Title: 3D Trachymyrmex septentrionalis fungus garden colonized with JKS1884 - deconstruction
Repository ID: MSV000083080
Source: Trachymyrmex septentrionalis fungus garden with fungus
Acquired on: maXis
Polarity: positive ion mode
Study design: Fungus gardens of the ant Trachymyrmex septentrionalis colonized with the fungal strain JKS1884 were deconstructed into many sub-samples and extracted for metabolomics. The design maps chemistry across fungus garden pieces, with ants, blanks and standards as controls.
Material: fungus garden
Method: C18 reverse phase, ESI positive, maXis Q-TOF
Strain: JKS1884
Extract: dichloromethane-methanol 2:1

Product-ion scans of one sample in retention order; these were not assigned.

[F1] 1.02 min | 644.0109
250.079;4 | 269.932;5 | 278.946;5 | 362.097;6 | 383.043;9 | 432.131;4 | 450.845;5 | 540.003;7 | 602.025;21 | 616.871;5 | 622.034;5 | 644.007;100

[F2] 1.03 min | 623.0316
274.931;4 | 287.946;4 | 289.942;5 | 290.928;4 | 291.939;4 | 329.954;4 | 331.952;8 | 351.959;8 | 353.954;5 | 393.969;20 | 413.977;12 | 415.972;12 | 455.986;19 | 457.982;5 | 475.992;23 | 477.988;38 | 478.989;6 | 540.005;100 | 541.009;13 | 558.016;33 | 623.032;100

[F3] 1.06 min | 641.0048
183.958;8 | 329.001;6 | 339.075;6 | 343.088;6 | 383.007;6 | 468.083;6 | 477.966;6 | 519.024;7 | 540.004;9 | 542.015;7 | 562.016;7 | 582.039;7 | 602.028;100 | 603.027;21

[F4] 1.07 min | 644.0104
173.968;5 | 185.009;6 | 187.039;5 | 249.089;5 | 270.005;6 | 439.991;5 | 498.005;10 | 517.982;5 | 518.017;9 | 521.990;9 | 540.016;6 | 562.017;5 | 577.032;5 | 582.009;14 | 583.025;9 | 585.025;4 | 602.024;100 | 603.020;14 | 617.971;8 | 637.997;5 | 639.973;5 | 644.014;93

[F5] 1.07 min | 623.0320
289.943;6 | 331.954;9 | 351.960;7 | 353.955;4 | 393.970;20 | 413.977;14 | 415.972;13 | 455.988;17 | 457.982;6 | 475.993;20 | 477.988;35 | 478.987;4 | 540.006;96 | 541.007;10 | 558.017;31 | 623.032;100

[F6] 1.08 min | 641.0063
280.047;9 | 300.994;7 | 337.205;13 | 388.896;8 | 393.916;8 | 455.996;8 | 507.061;9 | 518.019;9 | 539.949;7 | 540.001;10 | 547.214;7 | 582.014;21 | 599.956;8 | 602.030;100 | 603.038;29 | 617.992;10 | 637.964;9 | 641.008;32

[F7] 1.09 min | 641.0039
248.993;4 | 357.055;4 | 393.964;4 | 415.989;3 | 488.105;4 | 517.075;3 | 536.016;4 | 540.002;7 | 582.016;9 | 590.084;4 | 602.029;100 | 603.022;11 | 604.026;5 | 605.049;3 | 617.912;4 | 641.006;19

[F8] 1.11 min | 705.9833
201.165;6 | 213.117;8 | 219.911;5 | 398.922;7 | 414.950;6 | 435.996;8 | 518.012;7 | 582.006;11 | 602.026;51 | 603.031;22 | 622.058;6 | 639.952;6 | 643.886;8 | 644.012;100 | 644.977;8 | 645.025;14 | 646.039;8 | 665.965;10 | 698.008;6 | 705.976;44

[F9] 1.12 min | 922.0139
224.036;6 | 297.126;5 | 301.150;5 | 465.056;5 | 567.176;8 | 584.954;4 | 622.033;7 | 643.990;5 | 678.016;5 | 711.004;5 | 764.275;6 | 853.416;4 | 922.016;100

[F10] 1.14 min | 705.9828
181.051;5 | 187.943;5 | 362.036;5 | 436.093;6 | 455.985;10 | 482.930;5 | 540.026;8 | 581.994;8 | 582.031;8 | 583.022;8 | 601.951;7 | 602.023;57 | 603.018;12 | 622.037;6 | 644.012;100 | 645.015;20 | 659.984;8 | 685.985;11 | 703.977;6 | 705.982;46

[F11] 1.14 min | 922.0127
309.152;4 | 312.931;4 | 319.111;4 | 321.015;5 | 370.927;5 | 502.851;5 | 536.504;5 | 565.640;7 | 572.916;4 | 622.003;10 | 644.009;11 | 653.063;6 | 781.556;5 | 922.020;100

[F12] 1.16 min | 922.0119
162.008;5 | 208.049;6 | 243.096;5 | 261.031;5 | 303.193;4 | 337.208;5 | 361.936;5 | 376.849;5 | 427.977;5 | 443.132;5 | 449.161;5 | 622.029;13 | 644.025;5 | 677.976;5 | 685.192;5 | 685.453;5 | 687.523;4 | 789.993;4 | 922.014;100

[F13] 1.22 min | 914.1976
194.947;7 | 219.159;5 | 291.155;21 | 292.163;14 | 293.169;100 | 294.171;7 | 295.157;5 | 295.180;8 | 303.072;5 | 331.223;7 | 442.819;6 | 479.054;7 | 508.968;8 | 543.632;5 | 550.043;6 | 583.494;6 | 622.025;7 | 644.014;24 | 697.766;5 | 747.356;7

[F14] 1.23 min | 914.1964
123.082;9 | 125.098;6 | 136.086;5 | 251.003;7 | 255.892;5 | 277.138;7 | 291.158;19 | 293.171;100 | 294.181;17 | 295.106;9 | 311.156;5 | 519.442;6 | 548.201;6 | 592.061;5 | 609.388;5 | 622.031;6 | 644.019;18 | 769.351;5

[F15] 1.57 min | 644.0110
165.022;5 | 183.958;5 | 247.900;6 | 248.983;9 | 287.957;6 | 297.916;5 | 330.957;6 | 371.965;6 | 393.971;5 | 455.977;7 | 518.003;6 | 540.002;9 | 542.021;9 | 562.010;13 | 582.015;19 | 602.026;94 | 603.021;10 | 622.051;5 | 637.979;6 | 639.965;15 | 641.010;5 | 644.010;100

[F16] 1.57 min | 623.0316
269.938;4 | 287.947;4 | 289.945;6 | 311.947;4 | 331.953;10 | 351.959;8 | 353.954;4 | 373.963;4 | 393.969;19 | 413.976;15 | 415.973;14 | 455.986;19 | 457.983;6 | 475.993;21 | 477.989;39 | 478.989;4 | 540.006;97 | 541.007;11 | 558.017;31 | 623.032;100

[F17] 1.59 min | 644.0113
132.007;5 | 164.044;7 | 239.119;5 | 247.936;5 | 289.980;5 | 316.924;5 | 391.044;4 | 393.960;8 | 455.983;14 | 562.025;5 | 582.031;11 | 601.877;4 | 602.024;80 | 602.986;5 | 603.029;9 | 617.958;9 | 619.996;6 | 622.036;4 | 623.972;5 | 637.964;7 | 639.960;9 | 644.009;100

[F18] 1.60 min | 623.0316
287.947;4 | 289.942;6 | 291.937;4 | 311.946;4 | 331.954;9 | 351.960;7 | 353.953;4 | 373.965;4 | 393.970;22 | 395.965;4 | 413.977;15 | 415.971;12 | 455.987;18 | 457.983;5 | 475.993;21 | 477.989;35 | 478.987;5 | 540.006;97 | 541.008;10 | 558.017;34 | 623.031;100

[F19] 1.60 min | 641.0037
290.983;3 | 317.058;3 | 335.208;4 | 455.991;8 | 477.975;5 | 540.011;9 | 582.020;9 | 602.023;100 | 603.028;16 | 637.972;7 | 641.007;10

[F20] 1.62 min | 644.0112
122.041;5 | 125.995;11 | 142.020;6 | 253.992;5 | 271.923;5 | 435.983;5 | 455.989;13 | 518.002;12 | 538.023;5 | 540.022;5 | 542.001;6 | 562.009;6 | 581.981;9 | 582.028;8 | 602.026;59 | 603.020;6 | 619.958;6 | 622.014;8 | 637.999;5 | 639.965;7 | 642.000;6 | 644.013;100

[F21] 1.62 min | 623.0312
125.992;4 | 289.943;7 | 290.927;4 | 291.939;4 | 329.958;4 | 331.953;11 | 351.959;6 | 353.955;5 | 393.970;20 | 395.968;4 | 413.977;14 | 415.972;12 | 455.986;19 | 457.982;5 | 475.992;20 | 477.988;38 | 478.987;5 | 540.006;98 | 541.008;11 | 558.016;30 | 559.020;4 | 623.032;100

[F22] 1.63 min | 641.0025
138.992;4 | 200.154;5 | 258.075;5 | 290.978;5 | 301.953;4 | 327.993;5 | 332.210;5 | 343.100;6 | 415.034;4 | 443.065;7 | 455.998;10 | 500.000;6 | 518.016;7 | 520.052;4 | 538.013;10 | 539.995;11 | 562.019;5 | 582.016;7 | 602.022;100 | 603.021;6 | 622.026;9 | 637.978;5

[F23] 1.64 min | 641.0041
102.035;5 | 157.004;5 | 168.004;5 | 209.056;4 | 330.989;5 | 363.164;5 | 439.047;5 | 483.071;5 | 517.999;6 | 519.996;10 | 540.006;22 | 562.034;6 | 582.003;4 | 582.043;12 | 601.926;10 | 602.023;100 | 603.022;17 | 617.969;12 | 622.040;6 | 624.025;5 | 638.001;6 | 641.003;19

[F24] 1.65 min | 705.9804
110.060;5 | 174.998;5 | 300.029;4 | 327.125;5 | 410.973;4 | 435.930;5 | 465.949;5 | 513.946;7 | 517.939;4 | 575.960;6 | 582.009;6 | 601.955;7 | 602.023;40 | 603.029;12 | 644.015;100 | 644.924;4 | 645.015;9 | 646.017;5 | 657.979;6 | 678.002;14 | 685.979;11 | 705.984;49

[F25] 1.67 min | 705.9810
343.965;5 | 359.249;5 | 468.891;4 | 518.010;10 | 545.374;5 | 554.927;5 | 562.009;6 | 582.012;7 | 583.036;6 | 602.020;38 | 603.034;7 | 617.952;7 | 621.980;5 | 622.043;6 | 643.889;6 | 644.007;100 | 645.014;25 | 660.000;6 | 677.988;5 | 685.984;13 | 686.990;5 | 705.987;37

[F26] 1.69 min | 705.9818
192.067;6 | 337.218;9 | 373.953;6 | 375.115;6 | 525.593;9 | 537.993;6 | 540.002;8 | 569.039;8 | 582.012;9 | 591.982;6 | 602.023;71 | 603.007;6 | 619.991;6 | 622.028;11 | 630.462;6 | 644.015;100 | 645.016;24 | 657.972;8 | 665.966;6 | 685.977;17 | 703.992;7 | 705.979;79

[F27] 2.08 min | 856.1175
139.005;6 | 191.015;6 | 235.094;6 | 238.049;5 | 238.153;5 | 239.083;8 | 268.058;7 | 410.049;5 | 463.973;6 | 471.998;5 | 477.999;5 | 510.961;7 | 621.990;6 | 622.035;13 | 643.930;5 | 644.009;100 | 644.999;11

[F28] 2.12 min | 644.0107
126.000;7 | 204.972;8 | 290.013;7 | 325.019;7 | 330.985;7 | 373.967;10 | 395.960;8 | 439.975;7 | 456.003;13 | 518.018;8 | 521.995;10 | 538.005;13 | 562.011;8 | 582.028;20 | 602.025;100 | 603.028;17 | 617.957;13 | 619.956;11 | 637.973;15 | 639.982;7 | 640.997;10 | 644.013;76

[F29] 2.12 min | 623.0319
287.948;4 | 289.943;7 | 291.938;4 | 331.954;10 | 351.960;7 | 353.955;5 | 393.969;23 | 395.967;4 | 413.977;14 | 415.972;12 | 455.988;18 | 457.983;6 | 475.994;21 | 477.989;40 | 478.990;5 | 540.006;100 | 541.010;12 | 558.016;36 | 623.033;98

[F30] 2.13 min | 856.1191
235.094;13 | 236.020;7 | 237.110;7 | 253.107;5 | 265.148;9 | 268.054;9 | 389.739;7 | 495.456;6 | 564.411;7 | 602.030;5 | 622.023;9 | 644.014;100 | 644.997;13 | 705.077;6 | 723.950;5 | 729.975;6

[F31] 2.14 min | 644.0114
216.069;8 | 254.930;8 | 270.945;7 | 275.921;6 | 311.947;16 | 333.949;8 | 395.972;10 | 413.975;8 | 443.124;7 | 456.971;8 | 517.991;19 | 538.009;17 | 540.007;11 | 562.021;8 | 578.965;7 | 583.024;7 | 597.961;10 | 601.943;8 | 602.018;100 | 603.015;9 | 603.054;10 | 644.010;78

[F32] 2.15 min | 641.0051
123.996;6 | 300.990;5 | 331.961;5 | 373.978;7 | 417.988;5 | 435.061;6 | 441.020;5 | 455.988;5 | 471.183;5 | 477.978;5 | 517.974;6 | 519.048;5 | 519.984;5 | 540.004;12 | 559.988;6 | 582.021;7 | 582.942;5 | 602.021;100 | 603.029;22 | 633.016;6 | 637.985;8 | 641.010;26

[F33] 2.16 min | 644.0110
316.077;7 | 320.111;7 | 331.957;15 | 334.025;7 | 393.967;10 | 497.994;9 | 518.019;8 | 538.019;14 | 540.013;13 | 562.004;13 | 582.012;18 | 583.024;9 | 601.919;7 | 602.022;77 | 603.025;15 | 617.979;18 | 618.960;11 | 619.957;8 | 630.995;10 | 637.987;8 | 641.044;7 | 644.012;100

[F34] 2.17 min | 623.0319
287.948;4 | 289.944;6 | 331.952;10 | 351.960;9 | 353.956;5 | 393.971;21 | 413.975;16 | 415.973;12 | 455.987;19 | 457.983;6 | 475.993;21 | 477.989;36 | 478.989;5 | 540.006;94 | 541.009;13 | 558.017;34 | 623.031;100

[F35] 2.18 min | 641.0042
125.991;5 | 191.954;4 | 237.941;5 | 297.991;5 | 341.092;5 | 426.931;4 | 442.052;4 | 519.017;4 | 538.000;4 | 540.004;12 | 582.014;12 | 585.136;4 | 599.982;4 | 601.413;5 | 601.948;8 | 602.024;100 | 603.026;14 | 604.036;5 | 619.968;5 | 623.040;4 | 637.970;4 | 641.000;19

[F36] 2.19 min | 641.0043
125.991;3 | 147.003;4 | 227.119;3 | 282.908;4 | 354.954;3 | 455.996;5 | 469.932;3 | 470.179;3 | 486.957;3 | 499.995;3 | 517.995;6 | 540.010;7 | 550.946;3 | 551.431;3 | 566.043;3 | 582.017;4 | 590.037;3 | 602.026;100 | 603.026;10 | 637.982;6

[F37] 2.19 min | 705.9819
221.049;8 | 248.039;5 | 269.102;5 | 309.105;6 | 373.975;8 | 455.985;6 | 476.933;5 | 508.953;5 | 540.006;7 | 561.982;5 | 582.004;16 | 602.017;40 | 621.992;7 | 622.022;12 | 644.009;100 | 645.026;20 | 659.978;6 | 705.985;32

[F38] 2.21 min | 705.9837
396.026;6 | 406.804;6 | 420.172;7 | 455.991;10 | 464.409;5 | 514.919;7 | 569.403;7 | 582.023;9 | 602.026;38 | 603.020;5 | 622.067;6 | 644.011;100 | 645.015;27 | 665.948;5 | 685.982;15 | 703.973;7 | 705.983;67

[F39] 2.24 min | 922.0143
260.073;9 | 298.147;6 | 301.071;17 | 301.143;6 | 301.995;7 | 302.080;6 | 335.150;5 | 576.289;6 | 580.954;7 | 588.206;5 | 626.013;7 | 644.024;6 | 656.138;6 | 661.042;5 | 922.007;100

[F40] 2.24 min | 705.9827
120.980;6 | 254.923;5 | 280.989;5 | 393.958;5 | 401.926;6 | 466.108;5 | 518.022;5 | 542.944;7 | 562.012;10 | 582.014;11 | 585.811;6 | 602.019;54 | 603.017;6 | 617.981;5 | 622.032;5 | 638.053;5 | 644.014;100 | 645.008;14 | 659.982;6 | 665.973;5 | 685.995;10 | 705.978;36

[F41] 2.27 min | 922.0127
179.076;5 | 192.074;5 | 301.073;61 | 302.075;17 | 303.066;5 | 303.116;7 | 305.136;6 | 314.955;5 | 317.156;5 | 329.134;5 | 339.018;5 | 351.066;5 | 430.155;4 | 580.089;5 | 598.124;4 | 602.046;5 | 622.027;10 | 643.959;4 | 710.972;6 | 711.081;5 | 724.462;5 | 922.014;100

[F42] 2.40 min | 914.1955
191.075;7 | 204.043;6 | 263.077;8 | 289.129;8 | 291.158;38 | 293.024;8 | 293.173;100 | 294.178;22 | 295.191;10 | 296.197;5 | 297.171;5 | 309.154;5 | 331.212;5 | 426.781;8 | 445.239;7 | 475.258;7 | 494.041;9 | 612.174;5 | 622.049;9 | 644.012;62 | 645.005;7 | 697.589;8

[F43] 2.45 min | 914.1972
222.143;3 | 291.157;14 | 292.165;7 | 293.171;100 | 294.174;24 | 295.184;7 | 331.211;3 | 392.203;3 | 509.697;5 | 644.011;12 | 645.006;8

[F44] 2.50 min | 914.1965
291.157;8 | 293.171;100 | 294.172;17 | 295.154;4 | 295.184;5 | 301.085;3 | 625.107;3 | 644.008;27 | 645.014;4

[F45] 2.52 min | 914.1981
291.159;3 | 293.172;100 | 294.174;20 | 295.177;6 | 644.010;13

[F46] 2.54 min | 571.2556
275.154;3 | 291.158;5 | 293.172;42 | 294.167;3 | 294.184;4 | 301.073;100 | 302.080;12 | 303.062;6

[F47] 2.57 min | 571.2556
146.071;5 | 182.083;4 | 197.036;4 | 200.137;4 | 224.106;4 | 226.025;6 | 226.994;5 | 234.086;4 | 279.107;4 | 279.198;4 | 284.103;5 | 285.125;4 | 293.172;49 | 294.178;4 | 301.072;100 | 302.074;18 | 303.070;12 | 309.175;4 | 313.044;4 | 313.175;4 | 381.096;4 | 405.140;4

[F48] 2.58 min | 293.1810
95.086;3 | 97.036;4 | 99.044;4 | 102.029;4 | 102.093;43 | 116.990;4 | 123.119;15 | 124.126;5 | 133.099;3 | 145.050;49 | 173.014;3 | 184.179;5 | 201.074;4 | 202.106;100 | 203.113;16 | 207.086;3 | 228.123;4 | 235.129;5 | 250.110;3 | 275.183;3 | 276.164;3 | 284.188;3

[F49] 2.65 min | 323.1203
112.054;4 | 132.084;5 | 137.024;6 | 149.041;4 | 157.046;4 | 162.049;5 | 171.001;5 | 173.074;6 | 178.051;100 | 179.054;33 | 191.081;19 | 194.045;8 | 199.074;4 | 210.120;4 | 216.087;5 | 239.939;4 | 241.193;5 | 246.049;6 | 260.081;4 | 262.095;4 | 307.049;5 | 321.136;6

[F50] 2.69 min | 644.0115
142.952;8 | 220.093;7 | 247.138;7 | 275.912;7 | 279.167;7 | 283.125;6 | 291.111;7 | 331.941;8 | 337.034;9 | 352.893;7 | 358.169;7 | 417.168;6 | 421.131;7 | 453.978;6 | 492.164;6 | 540.003;14 | 582.014;17 | 602.021;100 | 603.033;19 | 622.048;7 | 640.993;6 | 644.014;60

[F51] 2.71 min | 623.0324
289.943;6 | 290.927;4 | 291.937;4 | 329.956;4 | 331.953;12 | 333.949;4 | 351.959;9 | 353.955;5 | 393.970;20 | 395.965;4 | 413.976;15 | 415.973;13 | 455.986;20 | 457.983;5 | 475.993;22 | 477.989;41 | 478.985;4 | 540.006;100 | 541.009;12 | 558.017;32 | 559.018;4 | 623.032;94

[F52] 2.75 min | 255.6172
127.033;99 | 128.061;12 | 129.071;12 | 131.087;12 | 142.080;9 | 145.105;12 | 156.090;11 | 157.100;11 | 159.081;13 | 171.119;20 | 172.123;12 | 173.130;11 | 175.077;15 | 185.099;26 | 186.106;100 | 187.111;8 | 199.112;23 | 203.072;9 | 217.125;17 | 218.130;9 | 227.104;9 | 230.095;38

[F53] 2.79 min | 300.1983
96.095;6 | 99.047;7 | 115.042;8 | 116.072;25 | 123.118;7 | 140.160;6 | 144.103;31 | 145.048;8 | 159.069;20 | 162.081;8 | 178.052;6 | 202.107;81 | 203.110;6 | 216.124;100 | 217.123;10 | 218.125;12 | 227.139;18 | 228.120;6 | 238.089;6 | 242.139;6 | 245.150;22 | 246.148;7

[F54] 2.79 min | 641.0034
116.074;8 | 159.069;6 | 252.857;4 | 270.105;4 | 271.072;5 | 293.170;7 | 295.129;5 | 318.682;4 | 323.028;5 | 323.192;5 | 334.089;5 | 351.149;5 | 376.957;5 | 473.110;6 | 477.993;5 | 582.030;9 | 583.019;5 | 600.383;5 | 602.026;100 | 603.030;10 | 606.216;5 | 641.011;23

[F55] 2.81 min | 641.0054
103.994;5 | 178.051;6 | 185.099;8 | 211.029;6 | 261.021;5 | 329.027;5 | 333.139;5 | 352.043;9 | 353.101;8 | 370.053;5 | 375.293;5 | 443.137;6 | 455.986;6 | 514.106;6 | 517.987;7 | 540.012;7 | 546.676;6 | 582.016;16 | 590.116;5 | 602.026;100 | 603.022;24 | 624.265;6

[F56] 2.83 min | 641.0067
186.073;5 | 188.021;5 | 289.081;5 | 310.982;6 | 331.155;6 | 367.181;5 | 431.025;6 | 445.052;5 | 449.069;5 | 467.266;5 | 498.004;5 | 541.998;6 | 543.028;5 | 545.143;6 | 562.024;6 | 575.174;5 | 582.009;12 | 602.027;100 | 603.026;23 | 608.182;6 | 630.990;5 | 637.976;6

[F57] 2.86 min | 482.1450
129.071;9 | 152.033;10 | 164.075;7 | 168.072;8 | 181.141;7 | 203.141;6 | 211.155;7 | 213.129;8 | 214.100;7 | 215.105;6 | 245.086;6 | 245.115;9 | 251.092;6 | 254.110;7 | 273.106;7 | 305.145;7 | 353.102;100 | 354.106;10 | 355.093;6 | 371.098;10 | 398.834;6 | 402.135;6

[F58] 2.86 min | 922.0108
152.032;5 | 155.049;7 | 291.149;6 | 295.149;5 | 301.146;7 | 303.124;7 | 310.174;6 | 313.118;6 | 321.950;5 | 353.106;6 | 371.148;8 | 409.234;5 | 429.046;5 | 460.160;6 | 583.287;5 | 604.195;7 | 644.003;6 | 683.111;6 | 688.179;5 | 774.231;8 | 823.177;5 | 922.013;100

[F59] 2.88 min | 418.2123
110.072;8 | 144.108;6 | 166.063;7 | 202.106;51 | 203.106;7 | 213.125;16 | 216.120;15 | 217.123;12 | 220.106;6 | 221.079;9 | 234.077;7 | 245.114;11 | 248.114;18 | 258.085;100 | 259.093;13 | 261.142;9 | 262.130;18 | 318.057;6 | 376.193;12 | 413.167;18 | 414.167;10 | 416.226;12

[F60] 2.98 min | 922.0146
145.067;5 | 166.053;6 | 186.090;6 | 213.029;8 | 213.127;6 | 216.116;5 | 299.206;5 | 301.177;5 | 303.121;10 | 305.131;8 | 348.130;7 | 353.099;12 | 359.153;6 | 379.072;6 | 395.118;6 | 448.106;6 | 464.142;8 | 644.016;6 | 669.258;5 | 692.208;5 | 735.038;5 | 922.020;100

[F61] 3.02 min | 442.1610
123.041;5 | 123.123;5 | 124.083;4 | 130.051;6 | 166.052;100 | 167.051;11 | 169.087;4 | 178.049;6 | 178.088;5 | 186.091;74 | 187.094;8 | 187.149;5 | 188.141;5 | 204.065;32 | 205.068;7 | 206.120;5 | 232.059;9 | 233.080;4 | 249.083;6 | 264.114;4 | 351.130;5 | 379.123;6

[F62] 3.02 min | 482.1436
96.028;6 | 125.025;6 | 152.030;12 | 189.094;6 | 192.068;9 | 201.083;6 | 211.023;8 | 222.087;9 | 236.056;6 | 239.086;7 | 259.088;6 | 263.161;7 | 279.110;11 | 287.133;7 | 288.099;6 | 335.095;8 | 339.170;6 | 349.269;6 | 353.102;100 | 354.108;25 | 355.104;9 | 394.017;6

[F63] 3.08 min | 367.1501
137.060;3 | 178.052;5 | 179.055;4 | 190.050;26 | 208.060;100 | 209.063;12 | 209.134;4 | 218.047;14 | 365.198;4
